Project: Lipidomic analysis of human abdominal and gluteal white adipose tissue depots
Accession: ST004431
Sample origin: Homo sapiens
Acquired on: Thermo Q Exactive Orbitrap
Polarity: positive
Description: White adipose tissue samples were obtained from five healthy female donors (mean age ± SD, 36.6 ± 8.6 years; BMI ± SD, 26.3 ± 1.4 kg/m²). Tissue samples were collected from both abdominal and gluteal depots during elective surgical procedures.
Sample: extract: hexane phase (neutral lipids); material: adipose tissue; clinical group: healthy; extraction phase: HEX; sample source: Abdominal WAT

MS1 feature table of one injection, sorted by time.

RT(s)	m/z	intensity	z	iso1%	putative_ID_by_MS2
970	705.5440	2.2e6	1	45
973	739.6617	1.8e6	1	24
976	736.6457	4.5e7	1	50
976	741.6008	1.9e7	1	49
976	764.6716	5.1e6	1	41
976	757.5751	3.9e6	1	54
976	914.7811	3.8e6	1	62
976	919.7366	2.9e6	1	66
976	906.7757	1.5e6	1	64
978	836.7342	3.8e6	1	55
978	841.6894	3.0e6	1	56
984	888.7656	8.4e6	1	58	C55H102NO7+
984	738.6549	7.1e6	-	-
984	893.7209	6.1e6	1	62
989	788.6768	2.3e7	1	55	TG 46:4, C49H86O6 [M+NH4]+
989	793.6321	1.1e7	1	52	C49H86NaO6+
989	809.6068	2.2e6	1	57
997	762.6615	3.3e7	1	51	TG 44:3, C47H84O6 [M+NH4]+
997	814.6926	1.7e7	1	55	TG 48:5, C51H88O6 [M+NH4]+
997	767.6167	1.5e7	1	53	C47H84NaO6+
997	819.6478	7.6e6	1	56	C51H88NaO6+
997	783.5911	3.0e6	1	54
997	634.6506	2.5e6	1	44	C42H84NO2+
997	835.6225	1.8e6	1	58
1003	812.6772	2.9e6	1	57	C51H86O6 [M+NH4]+
1003	817.6327	1.6e6	1	58	C51H86O6 [M+Na]+
1005	724.6459	6.0e6	1	49	TG 41:1, C44H82O6 [M+NH4]+
1005	920.3121	5.0e6	1	86
1008	729.6013	3.2e6	1	48
1011	698.6303	4.6e6	1	47	TG 39:0, C42H80O6 [M+NH4]+
1011	703.5856	2.4e6	1	48	C42H80NaO6+
1011	781.6326	1.7e6	1	54
1016	750.6614	6.0e6	1	52	TG 43:2, C46H84O6 [M+NH4]+
1016	755.6169	3.2e6	1	50	C46H84O6 [M+Na]+
1019	846.6671	1.7e6	-	-
1022	869.7201	4.3e6	1	58
1022	699.5966	4.2e6	1	48
1022	721.5784	3.0e6	1	49
1022	897.6948	3.0e6	1	64
1027	845.6636	2.9e6	-	-
